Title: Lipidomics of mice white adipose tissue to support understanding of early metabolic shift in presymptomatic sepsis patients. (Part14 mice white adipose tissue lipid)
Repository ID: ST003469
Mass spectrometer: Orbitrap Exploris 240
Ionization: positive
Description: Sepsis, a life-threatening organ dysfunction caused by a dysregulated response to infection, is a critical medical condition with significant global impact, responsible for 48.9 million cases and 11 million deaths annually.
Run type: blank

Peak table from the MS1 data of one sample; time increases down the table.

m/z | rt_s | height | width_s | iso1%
665.461 | 1135 | 6.8e4 | 30 | -
673.414 | 1135 | 6.0e4 | 20 | -
920.558 | 1135 | 5.3e4 | 4 | -
862.623 | 1135 | 5.0e4 | 8 | -
933.694 | 1136 | 8.8e4 | 32 | -
914.679 | 1136 | 8.4e4 | 16 | -
436.261 | 1136 | 6.5e4 | 105 | -
298.347 | 1136 | 6.2e4 | 22 | -
801.587 | 1136 | 6.2e4 | 4 | -
1008.729 | 1136 | 6.1e4 | 11 | -
794.082 | 1136 | 5.9e4 | 7 | -
520.436 | 1136 | 5.3e4 | 32 | -
205.086 | 1136 | 4.7e4 | 18 | -
760.225 | 1137 | 8.9e4 | 15 | -
1091.745 | 1137 | 5.5e4 | 7 | -
1041.634 | 1137 | 5.4e4 | 48 | -
745.880 | 1137 | 5.2e4 | 9 | -
735.540 | 1137 | 4.9e4 | 4 | -
847.619 | 1137 | 1.3e5 | 3 | -
587.868 | 1137 | 5.9e4 | 24 | -
767.563 | 1138 | 8.9e4 | 28 | -
797.928 | 1138 | 7.9e4 | 27 | -
513.844 | 1138 | 7.6e4 | 5 | -
1063.785 | 1138 | 6.9e4 | 108 | -
806.595 | 1138 | 6.9e4 | 4 | -
321.264 | 1138 | 6.5e4 | 89 | -
568.348 | 1138 | 6.2e4 | 33 | -
760.058 | 1138 | 5.8e4 | 11 | -
1021.701 | 1138 | 5.4e4 | 30 | -
653.408 | 1138 | 5.4e4 | 6 | -
573.441 | 1138 | 5.0e4 | 9 | -
753.561 | 1138 | 9.1e4 | 19 | -
836.622 | 1138 | 8.7e4 | 55 | -
578.437 | 1138 | 6.8e4 | 52 | -
807.591 | 1138 | 6.5e4 | 6 | -
477.302 | 1138 | 6.2e4 | 21 | -
762.561 | 1139 | 8.1e4 | 22 | -
1071.792 | 1139 | 8.0e4 | 69 | -
460.365 | 1139 | 7.0e4 | 115 | -
788.579 | 1139 | 7.0e4 | 8 | -
